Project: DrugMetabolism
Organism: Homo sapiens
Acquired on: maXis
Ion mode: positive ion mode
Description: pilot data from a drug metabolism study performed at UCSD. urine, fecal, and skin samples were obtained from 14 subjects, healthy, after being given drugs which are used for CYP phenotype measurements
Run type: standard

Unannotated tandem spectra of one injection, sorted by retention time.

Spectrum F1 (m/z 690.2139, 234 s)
155.017 = 5;
189.058 = 5;
193.953 = 6;
296.106 = 100;
297.112 = 41;
298.109 = 10;
298.795 = 4;
299.124 = 92;
300.122 = 15;
311.128 = 25;
313.133 = 9;
314.148 = 27;
315.068 = 5;
344.990 = 6;
472.270 = 5;
512.775 = 6;
558.727 = 5;
570.805 = 7;
582.953 = 6;
600.013 = 4;
687.208 = 5;
688.214 = 16

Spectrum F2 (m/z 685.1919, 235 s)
296.105 = 100;
297.106 = 16;
298.115 = 3;
299.124 = 17;
311.127 = 37;
312.135 = 9;
314.148 = 10;
315.150 = 3;
685.191 = 6

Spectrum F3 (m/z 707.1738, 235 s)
160.982 = 5;
293.287 = 5;
318.085 = 100;
319.093 = 29;
321.112 = 25;
333.110 = 11;
336.095 = 13;
337.184 = 6;
339.110 = 6;
363.028 = 5;
384.854 = 5;
402.823 = 5;
613.202 = 9;
616.204 = 5;
643.232 = 13;
643.840 = 6;
643.887 = 7;
644.008 = 85;
644.234 = 16;
645.012 = 12;
646.247 = 15;
707.177 = 28

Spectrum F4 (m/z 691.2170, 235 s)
262.922 = 3;
296.106 = 63;
297.103 = 19;
297.833 = 2;
298.115 = 3;
299.123 = 100;
300.125 = 15;
311.128 = 17;
312.111 = 3;
312.134 = 7;
313.136 = 3;
314.146 = 25;
315.146 = 3;
321.978 = 3;
368.844 = 3;
404.774 = 3;
500.952 = 3;
572.672 = 3;
612.712 = 3;
622.998 = 3;
688.205 = 15;
689.214 = 6

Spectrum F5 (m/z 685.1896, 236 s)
296.104 = 100;
297.107 = 21;
299.123 = 10;
311.129 = 29;
312.132 = 5;
314.147 = 7;
685.190 = 6

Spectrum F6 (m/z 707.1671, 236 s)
158.967 = 4;
218.925 = 4;
318.086 = 100;
319.091 = 19;
321.099 = 11;
322.111 = 5;
333.107 = 5;
336.099 = 8;
337.105 = 4;
572.853 = 4;
583.692 = 4;
616.200 = 5;
643.187 = 8;
643.232 = 18;
644.012 = 46;
644.229 = 7;
645.017 = 7;
645.228 = 8;
646.018 = 5;
646.250 = 5;
666.012 = 4;
707.170 = 25

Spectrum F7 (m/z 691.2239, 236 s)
160.061 = 4;
225.094 = 3;
265.032 = 3;
278.924 = 4;
281.081 = 5;
296.104 = 79;
297.107 = 21;
298.109 = 4;
298.949 = 3;
299.125 = 100;
300.127 = 25;
301.131 = 4;
310.768 = 4;
311.096 = 3;
311.128 = 21;
314.147 = 26;
501.551 = 4;
574.967 = 3;
592.980 = 5;
617.023 = 6;
688.204 = 11;
689.210 = 9

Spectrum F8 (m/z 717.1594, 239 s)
216.925 = 6;
261.076 = 5;
296.105 = 100;
297.114 = 8;
299.119 = 10;
311.128 = 13;
324.997 = 5;
339.933 = 14;
378.198 = 5;
405.209 = 8;
474.951 = 10;
493.843 = 6;
512.710 = 6;
516.945 = 7;
533.145 = 10;
536.983 = 6;
541.623 = 5;
555.836 = 6;
610.228 = 5;
611.305 = 6;
673.043 = 5;
680.250 = 9

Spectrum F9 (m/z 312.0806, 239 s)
157.066 = 8;
190.976 = 6;
200.941 = 5;
210.929 = 10;
226.899 = 4;
251.076 = 5;
269.065 = 6;
272.084 = 7;
272.948 = 3;
297.058 = 11;
298.055 = 5;
300.074 = 12;
312.081 = 100

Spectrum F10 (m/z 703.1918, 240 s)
83.020 = 5;
179.008 = 4;
180.887 = 5;
214.922 = 5;
236.978 = 4;
310.121 = 15;
311.128 = 7;
313.141 = 12;
360.821 = 6;
368.892 = 4;
386.782 = 4;
474.219 = 5;
536.970 = 5;
546.854 = 5;
582.775 = 4;
593.855 = 6;
603.045 = 4;
644.010 = 100;
645.013 = 10;
645.700 = 5;
676.902 = 7;
699.714 = 7

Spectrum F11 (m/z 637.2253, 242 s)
83.021 = 11;
163.001 = 9;
281.970 = 8;
294.240 = 6;
311.007 = 6;
311.076 = 9;
326.097 = 100;
327.102 = 29;
328.096 = 15;
329.117 = 15;
330.116 = 15;
330.806 = 6;
333.122 = 9;
342.123 = 6;
387.075 = 7;
437.194 = 6;
475.742 = 7;
504.857 = 11;
537.995 = 9;
546.978 = 5;
573.008 = 12;
635.376 = 10

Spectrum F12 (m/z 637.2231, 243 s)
199.068 = 8;
296.100 = 9;
311.072 = 11;
324.294 = 34;
325.295 = 19;
326.064 = 10;
326.098 = 100;
327.083 = 7;
328.099 = 7;
328.406 = 7;
339.802 = 8;
340.696 = 9;
351.779 = 7;
387.871 = 7;
430.758 = 10;
438.201 = 7;
450.841 = 8;
451.233 = 10;
456.826 = 9;
553.877 = 10;
574.882 = 15;
579.301 = 7

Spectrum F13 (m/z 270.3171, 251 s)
80.951 = 3;
118.110 = 4;
186.223 = 12;
187.225 = 3;
204.920 = 4;
213.133 = 4;
216.182 = 3;
243.039 = 3;
270.318 = 100

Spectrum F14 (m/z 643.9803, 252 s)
217.123 = 94;
277.188 = 100;
280.899 = 88;
298.146 = 56;
360.888 = 71;
420.202 = 94;
510.452 = 88;
542.683 = 68;
562.823 = 53;
596.807 = 56;
641.346 = 74;
642.327 = 97

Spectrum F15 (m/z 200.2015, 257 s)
102.092 = 11;
200.202 = 100

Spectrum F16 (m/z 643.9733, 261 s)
80.947 = 62;
82.947 = 67;
260.939 = 75;
320.881 = 43;
335.224 = 60;
458.147 = 50;
466.771 = 47;
480.656 = 50;
505.699 = 60;
517.824 = 80;
540.786 = 83;
573.165 = 78;
584.934 = 45;
586.844 = 75;
636.914 = 47;
641.305 = 100

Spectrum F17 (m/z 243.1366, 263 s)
81.048 = 12;
157.087 = 7;
176.083 = 12;
197.009 = 6;
198.960 = 7;
211.092 = 8;
212.117 = 10;
243.139 = 100

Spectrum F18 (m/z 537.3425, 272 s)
262.924 = 12;
292.788 = 8;
314.856 = 6;
338.119 = 11;
338.884 = 14;
347.281 = 12;
369.207 = 15;
393.753 = 8;
402.991 = 12;
410.827 = 10;
414.895 = 7;
436.813 = 11;
476.039 = 10;
477.170 = 8;
489.795 = 11;
498.122 = 6;
514.814 = 13;
529.975 = 6;
535.324 = 10;
537.338 = 100

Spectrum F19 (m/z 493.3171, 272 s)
233.153 = 7;
302.864 = 7;
321.192 = 6;
346.926 = 12;
352.949 = 7;
367.231 = 5;
374.820 = 8;
404.259 = 8;
405.269 = 11;
430.087 = 11;
490.366 = 8;
493.310 = 100

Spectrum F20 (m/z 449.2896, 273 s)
95.085 = 11;
223.881 = 9;
262.923 = 7;
447.135 = 5;
447.313 = 8;
449.287 = 100

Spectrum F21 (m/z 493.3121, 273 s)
80.946 = 70;
82.942 = 100;
184.904 = 95;
230.850 = 49;
306.778 = 62;
332.898 = 70;
346.892 = 73;
374.228 = 76;
385.734 = 92;
404.804 = 62;
415.227 = 73;
434.260 = 100;
437.184 = 81;
438.118 = 97;
442.416 = 65;
490.392 = 86

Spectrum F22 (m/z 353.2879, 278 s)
75.026 = 10;
79.020 = 9;
80.947 = 9;
99.062 = 8;
127.092 = 9;
147.083 = 16;
149.101 = 11;
234.830 = 5;
257.289 = 6;
267.280 = 9;
285.827 = 8;
292.235 = 8;
293.144 = 11;
295.271 = 11;
296.299 = 7;
300.915 = 13;
313.292 = 27;
315.297 = 6;
331.305 = 100;
332.313 = 6;
353.292 = 15

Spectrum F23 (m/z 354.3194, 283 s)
75.025 = 6;
80.947 = 7;
95.018 = 12;
111.065 = 7;
113.078 = 9;
114.079 = 9;
118.069 = 6;
122.071 = 6;
129.074 = 9;
131.084 = 8;
143.086 = 10;
145.100 = 9;
147.085 = 10;
254.301 = 9;
285.266 = 7;
295.169 = 6;
295.277 = 12;
313.296 = 20;
331.306 = 100;
332.123 = 7;
332.308 = 28;
354.321 = 38

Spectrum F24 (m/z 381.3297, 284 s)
145.040 = 5;
164.153 = 6;
165.084 = 9;
209.130 = 9;
210.887 = 8;
216.925 = 10;
220.911 = 8;
269.924 = 12;
283.092 = 7;
313.212 = 5;
324.237 = 7;
336.882 = 7;
343.212 = 10;
379.289 = 6;
381.331 = 100

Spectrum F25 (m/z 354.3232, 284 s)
89.041 = 11;
90.976 = 22;
98.107 = 11;
122.067 = 18;
129.057 = 8;
131.087 = 18;
139.150 = 16;
143.088 = 10;
226.949 = 12;
234.084 = 9;
238.856 = 9;
267.024 = 11;
297.171 = 10;
312.918 = 14;
313.298 = 40;
313.853 = 13;
331.229 = 12;
331.304 = 100;
332.308 = 25;
333.293 = 10;
349.302 = 12;
354.322 = 70

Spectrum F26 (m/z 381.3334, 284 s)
80.947 = 7;
100.124 = 5;
134.963 = 9;
141.131 = 7;
145.039 = 6;
212.071 = 11;
265.939 = 5;
268.317 = 10;
315.046 = 4;
323.742 = 4;
364.318 = 7;
365.322 = 5;
381.333 = 100

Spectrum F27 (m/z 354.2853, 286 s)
75.028 = 6;
77.005 = 10;
79.002 = 10;
99.064 = 9;
103.056 = 11;
113.079 = 12;
131.090 = 25;
132.086 = 8;
135.083 = 20;
231.217 = 11;
237.198 = 12;
264.242 = 6;
289.254 = 8;
294.878 = 8;
295.291 = 9;
309.250 = 6;
313.300 = 18;
314.291 = 6;
328.197 = 14;
331.306 = 100;
333.303 = 6;
354.283 = 9

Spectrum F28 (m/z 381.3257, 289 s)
111.038 = 8;
149.100 = 6;
265.877 = 4;
277.261 = 7;
293.090 = 5;
309.212 = 7;
339.193 = 5;
362.305 = 7;
362.339 = 10;
363.318 = 6;
381.330 = 100

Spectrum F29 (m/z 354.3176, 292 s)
77.004 = 11;
80.946 = 11;
99.061 = 10;
100.064 = 16;
101.040 = 13;
107.049 = 11;
117.072 = 16;
130.075 = 12;
131.086 = 11;
139.149 = 11;
160.072 = 9;
184.894 = 10;
242.975 = 10;
267.219 = 10;
295.285 = 18;
313.284 = 15;
314.305 = 12;
329.282 = 11;
331.309 = 100;
332.307 = 30;
350.329 = 17;
354.317 = 55

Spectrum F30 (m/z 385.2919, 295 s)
80.947 = 52;
224.164 = 78;
260.960 = 61;
300.002 = 100;
324.330 = 87;
327.205 = 59;
342.948 = 74;
377.843 = 46

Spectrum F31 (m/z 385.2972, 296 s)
95.086 = 9;
127.034 = 6;
142.993 = 11;
159.023 = 11;
200.868 = 10;
237.111 = 8;
323.167 = 15;
326.912 = 7;
383.130 = 11;
383.266 = 6;
383.330 = 7;
385.294 = 100

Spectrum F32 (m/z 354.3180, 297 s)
75.026 = 10;
77.004 = 10;
95.014 = 9;
97.046 = 8;
97.103 = 9;
111.062 = 8;
113.079 = 20;
117.073 = 10;
131.085 = 16;
139.151 = 12;
148.092 = 12;
205.161 = 7;
208.219 = 12;
225.212 = 11;
295.282 = 13;
297.155 = 9;
313.299 = 33;
314.293 = 14;
331.304 = 100;
333.312 = 25;
338.342 = 7;
341.680 = 7

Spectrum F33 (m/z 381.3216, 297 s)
127.029 = 52;
259.824 = 45;
319.957 = 35;
321.255 = 100;
363.332 = 40;
364.320 = 54;
379.231 = 31

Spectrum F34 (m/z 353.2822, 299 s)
80.946 = 7;
90.976 = 8;
97.102 = 11;
99.061 = 11;
116.060 = 8;
117.073 = 14;
127.091 = 8;
128.095 = 13;
129.075 = 16;
131.091 = 13;
154.991 = 9;
168.128 = 7;
176.035 = 12;
205.163 = 8;
248.830 = 7;
295.282 = 10;
313.297 = 49;
314.291 = 8;
331.302 = 100;
332.307 = 51;
333.302 = 8;
334.747 = 7

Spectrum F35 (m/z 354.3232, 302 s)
113.025 = 8;
113.080 = 9;
127.092 = 7;
129.071 = 8;
147.081 = 6;
158.972 = 9;
180.896 = 6;
184.158 = 9;
198.101 = 7;
205.164 = 6;
220.931 = 7;
255.033 = 11;
265.239 = 9;
272.838 = 8;
295.284 = 28;
313.295 = 33;
330.290 = 7;
331.303 = 100;
332.296 = 11;
332.322 = 18;
333.321 = 10;
354.322 = 27

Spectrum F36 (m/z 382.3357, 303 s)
80.948 = 33;
138.067 = 20;
139.076 = 24;
145.043 = 19;
163.055 = 25;
222.019 = 23;
225.059 = 28;
239.243 = 20;
254.830 = 25;
267.129 = 13;
323.256 = 12;
340.945 = 17;
363.309 = 15;
382.336 = 100

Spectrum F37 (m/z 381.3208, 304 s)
80.941 = 62;
149.010 = 100;
158.968 = 70;
207.038 = 85;
230.068 = 89;
282.137 = 68;
313.949 = 53;
343.132 = 70;
362.227 = 40;
364.341 = 40;
366.304 = 53

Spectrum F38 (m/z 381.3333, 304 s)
82.942 = 7;
140.083 = 5;
140.958 = 8;
163.079 = 6;
295.235 = 5;
309.231 = 5;
321.242 = 5;
343.229 = 7;
347.285 = 5;
365.277 = 7;
366.291 = 5;
379.652 = 4;
381.331 = 100

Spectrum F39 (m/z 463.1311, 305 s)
80.947 = 10;
149.042 = 11;
153.129 = 10;
190.997 = 9;
199.008 = 9;
223.064 = 100;
224.069 = 17;
225.053 = 32;
227.040 = 12;
273.108 = 9;
281.051 = 23;
283.024 = 12;
283.046 = 17;
290.834 = 13;
299.063 = 90;
299.327 = 13;
300.056 = 11;
341.016 = 11;
355.063 = 13;
356.082 = 12;
371.103 = 30;
422.128 = 9

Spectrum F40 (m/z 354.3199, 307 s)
80.949 = 6;
89.042 = 11;
101.042 = 7;
103.058 = 7;
118.072 = 6;
121.070 = 6;
131.087 = 13;
135.073 = 6;
145.104 = 7;
148.089 = 7;
149.104 = 15;
233.194 = 6;
257.230 = 7;
295.281 = 7;
296.286 = 6;
311.262 = 7;
331.246 = 6;
331.303 = 100;
332.314 = 17;
339.354 = 8;
349.319 = 10;
354.323 = 45

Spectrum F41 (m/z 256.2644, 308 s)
80.948 = 15;
82.944 = 4;
95.082 = 3;
102.091 = 4;
138.911 = 4;
144.994 = 4;
189.055 = 4;
196.870 = 3;
221.145 = 4;
233.155 = 6;
256.267 = 100

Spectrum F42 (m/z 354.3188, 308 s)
77.004 = 16;
80.949 = 10;
113.080 = 7;
117.078 = 10;
129.072 = 14;
135.083 = 8;
147.083 = 11;
163.147 = 8;
241.872 = 9;
249.259 = 8;
272.248 = 8;
281.095 = 7;
295.277 = 13;
313.039 = 8;
313.280 = 15;
314.291 = 9;
321.293 = 16;
330.982 = 7;
331.303 = 100;
332.304 = 12;
338.365 = 11;
354.317 = 32

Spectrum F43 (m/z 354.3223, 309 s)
77.003 = 7;
83.023 = 6;
95.017 = 11;
107.051 = 7;
117.073 = 10;
123.120 = 7;
127.093 = 10;
131.092 = 12;
143.093 = 8;
147.089 = 6;
151.097 = 7;
154.104 = 6;
279.311 = 6;
295.284 = 9;
313.298 = 47;
325.987 = 7;
331.199 = 11;
331.303 = 100;
332.319 = 8;
338.344 = 12;
339.350 = 6;
349.307 = 7

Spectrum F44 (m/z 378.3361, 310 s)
82.942 = 44;
130.057 = 25;
149.097 = 42;
255.055 = 21;
262.991 = 28;
289.972 = 26;
319.990 = 26;
346.281 = 17;
364.331 = 32;
365.296 = 24;
367.277 = 36;
375.982 = 27;
378.337 = 100

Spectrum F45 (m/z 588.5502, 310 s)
145.100 = 18;
196.866 = 14;
216.907 = 11;
225.883 = 11;
258.823 = 11;
259.167 = 12;
260.842 = 12;
295.861 = 12;
331.953 = 12;
338.873 = 16;
382.063 = 11;
383.846 = 12;
439.197 = 17;
529.653 = 11;
558.017 = 11;
560.516 = 17;
564.025 = 10;
580.484 = 13;
586.461 = 23;
588.545 = 100

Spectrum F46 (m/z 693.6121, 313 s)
137.010 = 11;
191.127 = 9;
249.856 = 9;
280.895 = 8;
301.215 = 8;
318.806 = 8;
324.891 = 8;
354.267 = 6;
369.065 = 7;
427.312 = 13;
444.944 = 5;
478.373 = 7;
495.123 = 7;
589.036 = 6;
648.074 = 7;
648.126 = 5;
653.039 = 6;
655.848 = 6;
659.335 = 10;
675.605 = 14;
691.466 = 11;
693.617 = 100

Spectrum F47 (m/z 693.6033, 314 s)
150.959 = 8;
253.013 = 15;
353.263 = 6;
359.919 = 7;
365.267 = 11;
385.102 = 9;
411.307 = 6;
423.322 = 7;
452.652 = 9;
457.279 = 9;
463.053 = 12;
477.707 = 12;
520.833 = 6;
583.347 = 7;
585.106 = 11;
597.008 = 10;
601.072 = 8;
675.590 = 18;
676.606 = 10;
677.573 = 12;
678.591 = 11;
693.612 = 100

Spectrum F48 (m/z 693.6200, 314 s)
121.008 = 6;
158.988 = 10;
181.047 = 7;
184.893 = 4;
191.035 = 5;
385.836 = 7;
395.844 = 4;
434.664 = 4;
439.311 = 7;
449.725 = 7;
452.865 = 6;
524.676 = 6;
524.926 = 8;
546.710 = 13;
560.447 = 9;
649.043 = 4;
659.281 = 5;
663.220 = 4;
675.593 = 4;
676.451 = 7;
676.601 = 11;
693.616 = 100

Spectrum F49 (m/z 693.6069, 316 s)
166.932 = 7;
177.089 = 7;
226.951 = 5;
289.133 = 5;
371.724 = 5;
377.051 = 5;
439.332 = 10;
481.253 = 4;
486.156 = 6;
520.664 = 4;
559.306 = 5;
576.139 = 4;
579.585 = 5;
612.466 = 5;
652.891 = 6;
675.597 = 7;
676.632 = 7;
678.621 = 7;
691.026 = 6;
691.309 = 4;
691.363 = 11;
693.614 = 100

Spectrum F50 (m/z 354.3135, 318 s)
93.035 = 10;
94.037 = 9;
97.101 = 14;
99.064 = 8;
100.068 = 8;
111.120 = 8;
113.077 = 11;
126.136 = 10;
129.074 = 16;
131.090 = 23;
147.084 = 7;
177.126 = 9;
234.188 = 8;
289.262 = 7;
295.282 = 15;
303.278 = 7;
313.295 = 49;
314.293 = 7;
331.304 = 100;
332.313 = 15;
349.310 = 8;
350.321 = 8

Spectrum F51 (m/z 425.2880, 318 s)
181.127 = 6;
199.946 = 6;
211.075 = 6;
249.873 = 6;
315.179 = 7;
326.869 = 13;
342.061 = 8;
357.229 = 7;
385.260 = 6;
423.275 = 8;
425.293 = 100

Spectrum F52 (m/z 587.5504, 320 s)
125.023 = 3;
138.901 = 3;
218.799 = 2;
248.811 = 2;
253.079 = 2;
254.825 = 2;
338.150 = 4;
385.160 = 2;
404.741 = 3;
407.774 = 2;
425.495 = 2;
451.172 = 3;
459.310 = 2;
487.292 = 2;
546.163 = 3;
548.895 = 3;
568.397 = 2;
584.476 = 2;
584.991 = 4;
585.447 = 3;
586.042 = 2;
587.550 = 100

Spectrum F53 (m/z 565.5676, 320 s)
146.912 = 10;
159.080 = 11;
191.031 = 7;
242.847 = 8;
254.832 = 21;
267.156 = 7;
281.315 = 8;
282.274 = 36;
299.306 = 35;
300.807 = 9;
309.328 = 25;
310.313 = 38;
311.311 = 21;
327.337 = 11;
328.334 = 14;
382.772 = 12;
431.200 = 8;
438.193 = 14;
485.125 = 7;
548.547 = 8;
550.879 = 8;
565.572 = 100

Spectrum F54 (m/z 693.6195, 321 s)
208.895 = 6;
231.257 = 4;
236.047 = 5;
254.820 = 6;
268.150 = 5;
372.733 = 5;
374.211 = 4;
378.271 = 5;
378.899 = 6;
465.212 = 5;
474.666 = 5;
540.987 = 5;
560.299 = 6;
590.059 = 4;
619.294 = 4;
644.893 = 3;
674.548 = 7;
675.603 = 15;
677.594 = 6;
691.266 = 6;
691.478 = 6;
693.615 = 100

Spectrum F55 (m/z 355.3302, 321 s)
75.025 = 9;
77.006 = 11;
99.117 = 11;
118.076 = 11;
127.095 = 10;
131.093 = 24;
147.088 = 18;
161.099 = 7;
168.131 = 8;
188.014 = 12;
295.283 = 19;
299.157 = 8;
313.295 = 62;
316.341 = 8;
331.304 = 100;
332.316 = 21;
333.305 = 18;
336.066 = 8;
338.341 = 10;
350.320 = 8;
351.198 = 8;
353.284 = 22

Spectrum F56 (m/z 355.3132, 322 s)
77.006 = 13;
95.017 = 20;
95.087 = 7;
99.065 = 18;
101.043 = 7;
111.061 = 14;
113.076 = 20;
117.072 = 7;
129.109 = 9;
131.089 = 7;
147.083 = 8;
149.099 = 10;
213.191 = 7;
295.294 = 10;
313.099 = 7;
313.294 = 28;
314.293 = 10;
319.295 = 8;
331.264 = 8;
331.302 = 100;
350.327 = 7;
353.279 = 8

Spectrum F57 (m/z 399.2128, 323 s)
117.956 = 8;
141.067 = 6;
197.079 = 6;
225.888 = 6;
312.297 = 7;
334.264 = 9;
340.866 = 6;
356.342 = 8;
368.265 = 10;
379.315 = 4;
384.339 = 6;
385.336 = 6;
390.201 = 5;
397.333 = 9;
399.210 = 100

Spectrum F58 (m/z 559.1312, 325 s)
87.102 = 2;
107.959 = 5;
184.887 = 2;
245.854 = 3;
260.829 = 2;
280.746 = 3;
304.019 = 3;
346.083 = 3;
357.065 = 3;
358.062 = 4;
371.168 = 3;
415.313 = 3;
427.194 = 3;
437.833 = 3;
484.740 = 2;
490.396 = 2;
492.925 = 2;
520.269 = 3;
536.401 = 3;
556.476 = 4;
557.534 = 4;
559.133 = 100

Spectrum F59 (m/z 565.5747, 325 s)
281.297 = 39;
282.281 = 67;
291.822 = 8;
299.306 = 29;
300.312 = 10;
301.312 = 8;
309.328 = 14;
310.313 = 93;
311.313 = 22;
327.338 = 15;
328.343 = 7;
342.100 = 7;
353.897 = 9;
424.997 = 9;
501.830 = 10;
523.389 = 8;
545.071 = 8;
562.136 = 23;
563.123 = 24;
563.268 = 9;
563.415 = 7;
565.571 = 100

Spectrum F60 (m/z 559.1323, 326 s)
125.129 = 1;
221.083 = 1;
223.065 = 2;
225.058 = 2;
226.061 = 2;
227.041 = 2;
269.870 = 1;
269.983 = 1;
282.060 = 2;
301.088 = 1;
309.149 = 1;
334.884 = 1;
357.069 = 3;
370.115 = 1;
372.103 = 2;
373.064 = 1;
374.098 = 3;
496.601 = 1;
507.767 = 1;
556.549 = 1;
557.447 = 2;
559.133 = 100

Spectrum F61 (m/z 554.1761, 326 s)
207.034 = 13;
223.064 = 97;
224.065 = 25;
225.043 = 34;
266.997 = 37;
267.995 = 14;
281.054 = 42;
282.052 = 14;
285.011 = 29;
297.083 = 38;
299.062 = 74;
300.064 = 51;
355.073 = 82;
356.073 = 20;
357.070 = 28;
371.060 = 16;
371.103 = 100;
372.109 = 36;
373.098 = 24;
550.614 = 18;
551.634 = 42;
552.305 = 15

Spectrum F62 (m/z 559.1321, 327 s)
133.084 = 2;
156.992 = 3;
223.075 = 2;
223.147 = 2;
224.068 = 7;
225.053 = 2;
244.858 = 2;
276.223 = 2;
297.079 = 2;
299.066 = 2;
301.068 = 2;
355.065 = 2;
373.107 = 5;
375.096 = 2;
389.861 = 3;
401.138 = 3;
424.318 = 2;
519.259 = 2;
522.146 = 2;
540.811 = 2;
545.070 = 2;
559.130 = 100

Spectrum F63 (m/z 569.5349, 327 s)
140.906 = 6;
187.899 = 6;
250.813 = 7;
281.290 = 8;
282.276 = 10;
282.304 = 6;
283.255 = 6;
283.291 = 16;
299.301 = 5;
300.309 = 5;
309.316 = 8;
310.309 = 8;
327.328 = 9;
328.352 = 11;
439.341 = 5;
551.511 = 13;
552.514 = 8;
553.498 = 5;
565.570 = 6;
566.572 = 23;
567.574 = 10;
569.534 = 100
